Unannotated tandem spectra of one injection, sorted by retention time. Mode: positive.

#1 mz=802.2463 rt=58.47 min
strong (>30%): 758.5564 183.9842 759.5612
medium (5-30%): 418.2540 660.5699 784.7460 678.5669 661.5753 677.5680 184.9749 742.6622 783.7145 679.6069 757.5272 743.6123
weak (<5%): 385.2377 414.3209 639.7049 237.0544 186.1529 703.6970 518.2736 617.6329 475.1981 638.5537 490.3146 415.2947 618.6649

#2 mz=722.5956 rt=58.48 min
strong (>30%): 184.0731
medium (5-30%): 185.0767 186.0774 598.5526
weak (<5%): 124.9998 146.9816 104.1071

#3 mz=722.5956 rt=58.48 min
strong (>30%): 184.0091 598.5891 184.9836
medium (5-30%): 185.9991
weak (<5%): 599.3755 483.4083 704.5183

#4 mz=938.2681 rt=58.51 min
strong (>30%): 357.1498 371.1886 447.2595 356.1090 429.0528 431.1737 372.1074 879.6774 282.2537 880.6831 281.0973 343.3230 903.4905 445.0743 878.9143 503.1077 755.9353 734.5273
medium (5-30%): 355.0316 865.1315 342.2417 360.0107 600.6938 519.4320 649.7041 446.2210 283.1693 521.3436

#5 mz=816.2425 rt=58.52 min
strong (>30%): 184.0405 757.5848 631.6456
medium (5-30%): 797.7595 185.0418 675.5964 773.5856 186.0422 630.6116 772.6548 798.8021 756.4147 674.5842
weak (<5%): 693.5751 432.3814 629.6564 758.7163 771.8457 637.0520 187.1197 577.4383 780.5500 212.0823 807.4136 551.6118 385.4612 667.4076 586.6754

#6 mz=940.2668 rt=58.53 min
strong (>30%): 922.9021 880.8341 880.1515 881.7600 895.1261 877.8485 911.0228 923.6263 891.0427 281.1178 922.2673 341.0606
medium (5-30%): 447.1609 449.0181 864.6990 302.0213 834.7733 373.4335 446.2817 882.8176 358.3405 711.6866 758.5093 858.6455 371.1602 782.4738 282.1933 698.5963

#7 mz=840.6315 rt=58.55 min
strong (>30%): 184.0408 655.6380
medium (5-30%): 185.0170 781.6561
weak (<5%): 186.0730 822.6675 654.6583 782.7640 780.6001 734.6770 656.9683 821.9365 736.7518 602.3220 793.7263 306.0738 823.7098 557.2922 699.6937 526.4303 758.8097 572.3737 742.6016 653.6377

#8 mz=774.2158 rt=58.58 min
strong (>30%): 237.0863
medium (5-30%): 371.1013 184.0531 355.1103 311.1163 731.5883 207.0807 429.1234 632.6469 459.1735 385.1818 650.6681
weak (<5%): 503.1344 633.6071 266.9997 237.8336 386.9672 651.6569 205.0167 742.3464 414.2857 281.1210 185.1115 223.1274

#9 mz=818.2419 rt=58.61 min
strong (>30%): 184.0731
medium (5-30%): 120.9661 164.0081 146.9817 677.5471 655.5649 124.9998 185.0766
weak (<5%): 635.5371 95.0856 109.1014 186.0778 491.2517 461.2613 105.0702 119.0857 759.5294 131.0853 104.1070 97.1012 443.2560 91.0545 145.9984 121.1010 123.1165 93.0698 695.5458 133.1015

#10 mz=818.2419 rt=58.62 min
strong (>30%): 759.6073 775.5865 677.6234
medium (5-30%): 758.7551 184.0304 633.6718 695.7109
weak (<5%): 774.7085 635.5486 800.6677 776.1989 799.7939 676.6661 632.6345 760.6188 757.7169 741.2501 773.5996 562.3419 184.9714 655.6392 678.4576

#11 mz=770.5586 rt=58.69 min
strong (>30%): 629.5883 710.5669
medium (5-30%): 711.5500 184.0088 726.5637 727.5259 628.6322
weak (<5%): 709.5695 630.7208 627.6233 587.5601 752.6945 530.4755

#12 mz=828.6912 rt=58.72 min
strong (>30%): 184.0731
medium (5-30%): 309.2785 185.0767 648.6297
weak (<5%): 645.4855 124.9997 300.2884 282.2790 146.9818 264.2685 104.1073 186.0783 318.2997 95.0857 265.2532

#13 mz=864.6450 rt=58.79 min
strong (>30%): 183.9551
medium (5-30%): 782.6091 679.5472 805.5886 760.6802 846.6927
weak (<5%): 490.4370 815.1877 804.4899 681.6655 777.5342 464.4789 783.9033 806.6934 522.3302 600.4784 847.6824 657.6482 503.0890 787.3998 723.5813 554.4952

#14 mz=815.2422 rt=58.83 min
strong (>30%): 184.0611 185.0563
medium (5-30%): 796.8240 629.6479 186.0513 630.6382 771.6588 673.6302
weak (<5%): 756.7134 772.5607 755.6276 797.6746 674.6459 628.9689 187.1276 691.6808 627.6871

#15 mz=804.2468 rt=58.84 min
strong (>30%): 755.2057 392.3066 760.6503
medium (5-30%): 413.2931 746.6575 237.0906 786.6196 745.6613 418.3321 761.6685 416.4160 390.3322 184.1023 641.7580 605.6891 785.7114 759.7341 663.6555 744.7566 420.3988 415.4038 619.6826
weak (<5%): 387.3505 385.2408 533.2703 311.1406 662.7255 679.7190

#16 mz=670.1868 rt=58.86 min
strong (>30%): 359.0284 341.0179 355.0696 221.0841 149.0448
medium (5-30%): 225.0427 285.0095 283.2630 429.0885 312.2978 311.2943 284.2666 239.0948 299.0618 400.9840 281.0512 418.9962 167.0552 475.0018
weak (<5%): 266.9992 324.9857 342.9966 344.9789 207.0325 223.0642 209.0101 313.3009 415.0363

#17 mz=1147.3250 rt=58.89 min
strong (>30%): 1113.3452
medium (5-30%): 1112.6486 429.0605 355.1046 430.0737 431.1121 356.0876 357.1329 503.2030 280.9275 505.1862 1111.7477 504.1412
weak (<5%): 324.9739 266.9856 371.1468 341.0950 1097.6348 521.3542 282.9731 249.0085 343.1544 341.9983 373.1415 446.1516 372.2245 1096.8591 281.9902

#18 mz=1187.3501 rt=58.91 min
strong (>30%): 1169.7961 577.6165 762.5205 833.7792 573.5489 1085.3413 782.2954 781.4369 1177.3826 984.8635 1018.9374
medium (5-30%): 718.3688 1144.1040 962.3916 982.8494 626.7716 747.6318 811.0129 1128.1832 1065.7004 784.7715 992.3909 1155.9435 743.6156 856.5793 936.3022 683.5729 565.1606

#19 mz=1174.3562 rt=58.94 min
strong (>30%): 430.0395 355.1260 429.0482 356.1138 371.0775 1112.3385 503.1356 281.0376 340.9774 267.0222
medium (5-30%): 445.0911 446.1428 326.9198 504.1310 414.9974 1111.6100 282.0171 342.1420 520.1553 578.2296 372.0943 808.3519
weak (<5%): 432.2625 978.7358 721.4774 250.9649 1113.0042 252.0099

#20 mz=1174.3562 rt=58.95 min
strong (>30%): 429.0724 355.0535 503.0069 1111.2483 341.0153
medium (5-30%): 370.9740 445.0728 280.9996 267.0062 324.9296 577.1776 326.8989 519.1386
weak (<5%): 415.0114 264.8181 1110.0879 651.2620 593.3431 295.0193 741.2863 250.9795 1157.6271 371.8605 1095.4690 1094.2659 1109.2860 630.6655 1154.5315

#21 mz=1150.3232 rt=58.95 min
strong (>30%): 1115.3531
medium (5-30%): 1114.4648 431.1139 355.1674 429.1653 430.1393 357.0759 356.1098 342.9788 1099.1472 341.1318 504.2764 358.2039 505.2419
weak (<5%): 446.1990 281.0731 372.1646 344.0835 506.2900 432.1785 433.1520 267.1132 373.1440 342.0170 359.2004 283.9045 445.2036 324.9479

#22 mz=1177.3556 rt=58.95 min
strong (>30%): 430.0093 429.0655 1114.2683 356.1009 431.0454 357.1328 372.1307 354.9952 281.2215 341.0317 343.0358 432.2296 506.1768 445.1752 358.0186 503.1279 282.0576 504.1437
medium (5-30%): 267.0113 371.1332 446.3246 342.1051 344.2827 580.2435 325.0543 447.1829 669.1856 965.5487

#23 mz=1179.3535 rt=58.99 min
strong (>30%): 431.0832 355.1469 506.1230 357.1609 343.0888 356.3363 430.3079 358.1770 1116.3198
medium (5-30%): 432.1576 429.1313 374.1946 283.0267 447.1815 371.1643 1036.9091 281.0876 341.0684 505.1819 342.0350 578.1329 1092.0219 1119.1588 810.7888 250.9939 326.9468 580.0824 652.7717

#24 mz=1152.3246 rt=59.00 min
strong (>30%): 128.0316 127.9203 128.1421
medium (5-30%): 173.9988 596.0073 410.7744 1015.2241 754.9492 114.8685 284.0327 327.9940 825.9386 159.1053 572.7001 512.8644 184.0839 223.9662 343.0927

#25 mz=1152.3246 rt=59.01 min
strong (>30%): 1117.3436
medium (5-30%): 1116.6561 431.0610 357.0463 432.1563

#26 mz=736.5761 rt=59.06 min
strong (>30%): 184.0732
medium (5-30%): 185.0769 186.0775 124.9997
weak (<5%): 294.3153 266.2841 104.1070

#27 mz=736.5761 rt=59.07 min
strong (>30%): 184.0150
medium (5-30%): 185.0303 186.0011
weak (<5%): 612.6232 497.5073 498.4675

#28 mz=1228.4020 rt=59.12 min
strong (>30%): 1210.1504 1211.3706 1169.3158 1170.2882 1090.3351 725.7217
medium (5-30%): 1138.3650 1086.9329 1213.3535 469.3644 785.8041 782.5699 465.4133 735.0333 586.5795 1154.2383 784.4434 1112.2407 411.2607 762.8341 1000.0985 466.5370 676.5444 803.5577 653.6230 868.4514 811.5441 624.4923

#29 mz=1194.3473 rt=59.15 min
strong (>30%): 1176.3895 1178.3527 1177.3800 811.7512 1134.7034 1106.1069 1066.3138 789.9482 833.6743 810.6677 656.5660 906.7833 1046.4948
medium (5-30%): 1065.4529 1151.7538 1031.9199 1133.8561 879.6224 1136.9719 892.7144 762.7535 768.7247 1179.3950 787.8501 1158.2081 950.9530 1149.8171 371.1511

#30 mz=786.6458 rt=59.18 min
strong (>30%): 184.0345
medium (5-30%): 727.5889 726.6010 768.8182 184.9249
weak (<5%): 603.6658 602.6072 768.0365 728.5958 601.7015 725.6514

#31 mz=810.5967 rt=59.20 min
strong (>30%): 751.6045
medium (5-30%): 627.6332 184.0412 750.7616 669.6841
weak (<5%): 752.6611 625.6252 749.7183 605.6472

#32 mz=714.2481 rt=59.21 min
strong (>30%): 237.0305
medium (5-30%): 311.0688 371.1019 459.1581 206.9671 355.0474 445.0988 385.0864
weak (<5%): 696.6552 607.2670 533.1764 429.1469 695.6779 221.0451 204.9944 222.9827 682.2760 655.6166 369.1495

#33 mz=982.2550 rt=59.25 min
strong (>30%): 371.0640 355.0570 445.1084 281.0551 429.2153 340.9848 519.2220
medium (5-30%): 266.9696 964.0565 503.2099 965.0676 372.0003 375.1209 250.8906 431.0845 248.9710 325.0341 265.0179 415.1249 837.0264 430.2159 595.2115 299.0005 922.8181 356.0042 683.2863 863.5398
weak (<5%): 921.9286

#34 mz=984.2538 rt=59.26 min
strong (>30%): 371.1996 373.2019 355.0901 445.1519 281.1222 447.1618 372.2497 966.7012 521.2389 429.1283 356.0273 341.0955 267.0716 430.2646 446.1160
medium (5-30%): 924.6086 431.1198 282.2127 801.0187 965.6500 343.1496 327.1899 283.0085 896.1558 884.2909 326.0771 811.7891 766.7548

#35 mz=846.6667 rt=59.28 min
strong (>30%): 705.5928 787.5903 661.6579 828.6543 183.9802
medium (5-30%): 786.7721 562.2793 788.6840 564.3071 803.6992 663.6462 801.8448 605.6948 590.3892 810.8109
weak (<5%): 829.6056 783.8250 759.5870 723.5935 802.6852 464.4297 667.2657 784.7568 506.4713 790.6591 765.7201 684.8162 582.3812

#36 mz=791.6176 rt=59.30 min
strong (>30%): 184.0730
medium (5-30%): 185.0767 186.0774
weak (<5%): 124.9998 650.5202 187.0814

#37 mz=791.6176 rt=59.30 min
strong (>30%): 184.0177 606.6265 185.0420
medium (5-30%): 186.0318 650.5532 748.6036 605.5897 406.3621 407.3462 773.6368
weak (<5%): 732.6221 747.6163 668.6466 651.3809 187.1201 386.3021 774.7925 649.4905 506.3934 667.6570 507.4112 746.7935 749.7408 508.3873 745.8776 607.9340 509.4779 385.3065

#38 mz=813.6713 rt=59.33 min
strong (>30%): 183.9877
medium (5-30%): 184.9780 753.5768 795.6841 754.6392 794.6824 628.5568
weak (<5%): 185.9621 752.6509 629.5490 813.6747 309.3204 630.6693

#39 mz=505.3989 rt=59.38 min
strong (>30%): 487.4165 447.2565 460.4107 283.0710 488.5214
medium (5-30%): 281.1818 445.4415 417.1711 282.1438 462.2629 442.1736 424.3129 343.0945 221.1344 489.2229 430.8282 443.5089 455.6608 349.9988 333.3529 469.5725 401.1793 416.4573 284.0202 477.6524
weak (<5%): 407.3991 463.4052 295.3287

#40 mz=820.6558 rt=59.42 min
strong (>30%): 679.6462 762.6710 761.6196 184.0293 777.6006 760.5472
medium (5-30%): 802.7644 678.6727 635.6467 776.7609 776.0121 677.5081 771.2488 757.8278
weak (<5%): 778.5934 184.8010 680.6486 637.6990 801.6289 803.7502 786.7384 697.6550 552.5112 774.9045 784.8262 633.7201 692.4191 790.9037

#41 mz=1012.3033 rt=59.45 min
strong (>30%): 956.5826 963.3118 429.1592 503.2128 355.1289 955.5789
medium (5-30%): 977.1921 281.0018 994.0531 371.1688 341.0596 445.1602 900.6039 387.2481 962.2299 995.0479 519.1223 430.0663 725.4202 951.8910 952.7689 266.9648 953.6680 899.7166
weak (<5%): 784.7673 326.9918 808.8821 501.7676

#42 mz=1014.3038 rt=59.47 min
strong (>30%): 965.1798
medium (5-30%): 429.1695 504.1718 979.3898 503.1933 281.1644 430.2311 505.1092 964.0220 996.2474 431.1341 355.1021 810.6010 357.1424 679.7559 341.1192
weak (<5%): 784.7130 727.1909 283.0078 445.2916 356.0010 955.9082 978.5946 602.8561 958.6743 957.6868 250.9549 371.2377

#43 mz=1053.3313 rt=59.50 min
strong (>30%): 1036.2209 1037.0791 355.1064 429.4754 994.9525 1035.4927 503.1792 980.8055
medium (5-30%): 811.7091 689.4778 965.5609 609.0511 883.1697 576.9940 845.7914 810.6083 501.6829 996.6355 565.4564 652.3342 972.5541 995.8113 838.9039 787.3607 932.7356 1023.7505 834.6324 453.3978

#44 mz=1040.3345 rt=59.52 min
strong (>30%): 429.0550 503.1243 355.0705 281.0857 963.3933 977.3363
medium (5-30%): 445.2009 341.0801 371.1786 962.7026 519.2235 947.2887 324.9972 295.0818
weak (<5%): 577.0342 1021.8921 741.3268 267.1193 249.1215 415.2337 810.7947 979.1290 651.1136 251.0052 371.9119 1002.7717 725.2882 281.9083

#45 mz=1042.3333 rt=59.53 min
strong (>30%): 430.0165 431.1384 965.2872 429.0974 505.1084 356.0833 503.1502 341.0769 979.2397 355.1089 504.1653 280.9893 357.2214
medium (5-30%): 446.1978 266.9438 283.0316 370.8989 727.2728 447.1892 505.7137 969.3973 866.6301 964.6173 298.9070 415.0370 445.0553 963.5092 983.2139

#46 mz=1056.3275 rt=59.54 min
strong (>30%): 433.3538
medium (5-30%): 1037.9750 892.6562 645.5027 505.2418 671.6808 608.1904 785.7776 416.3545 743.5890 522.5016 746.3583 443.3857 418.3766 1038.7954 325.1643 744.8105 1039.6277 980.7285 371.1572 787.1951
weak (<5%): 810.7828 503.0860 377.3772

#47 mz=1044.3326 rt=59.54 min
strong (>30%): 431.1967 967.1671 505.1938 430.1385 506.3283 429.3034 357.2220 355.1841 507.2199 433.1714
medium (5-30%): 281.9929 503.1816 981.3741 371.1797 283.0867 343.0200 449.1929 432.0592 356.0707 966.2021 341.0292 358.1475 504.1475 1026.1715 373.1981 834.7820 447.2446 281.0378

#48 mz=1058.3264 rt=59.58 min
strong (>30%): 1040.6154 506.3232 995.9779 1023.2275 1000.1449 433.3581 434.2878 805.5420 746.0009
medium (5-30%): 1013.8181 997.8070 788.8179 987.9280 909.5677 1022.1310 928.9585 973.7285 784.9846 970.9912 407.3502 550.1421 431.1627 833.8013 1025.9668 625.6840 721.7018 804.5576 430.2431

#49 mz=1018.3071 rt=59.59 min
strong (>30%): 1018.3125
weak (<5%): 969.2008

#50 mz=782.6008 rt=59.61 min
strong (>30%): 723.5646 393.3062 392.3088 722.6272 394.2897 641.6605 390.3694 764.6439
medium (5-30%): 391.3400 389.3341 184.0283 599.5765 602.6201 763.6653 620.6653
weak (<5%): 724.3253 739.5684 395.0338 364.2645 640.8562 365.2556 598.6017 295.3214 418.4530 294.2921 417.3333

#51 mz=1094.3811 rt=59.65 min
strong (>30%): 1076.9427 1034.9423 810.7449 808.3235 606.7266 1032.2349 1078.1021 1059.0812
medium (5-30%): 946.9706 812.6481 1018.6714 1037.4243 1006.6919 832.8225 429.2102 532.9497 1031.2489 646.5563 1051.0676 797.2036 933.8185 1036.3300 1058.2275 787.7615 881.1169 963.8870 416.2069 949.6256

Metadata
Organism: Mus musculus
Acquired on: LTQ Orbitrap Velos Pro
Sample: method: lipidomics LC-MS/MS positive mode, LTQ Orbitrap Velos Pro; material: lung; time: 4 days
Data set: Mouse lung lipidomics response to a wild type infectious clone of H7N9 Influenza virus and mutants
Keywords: omics, lipidomics, H7N9
Accession: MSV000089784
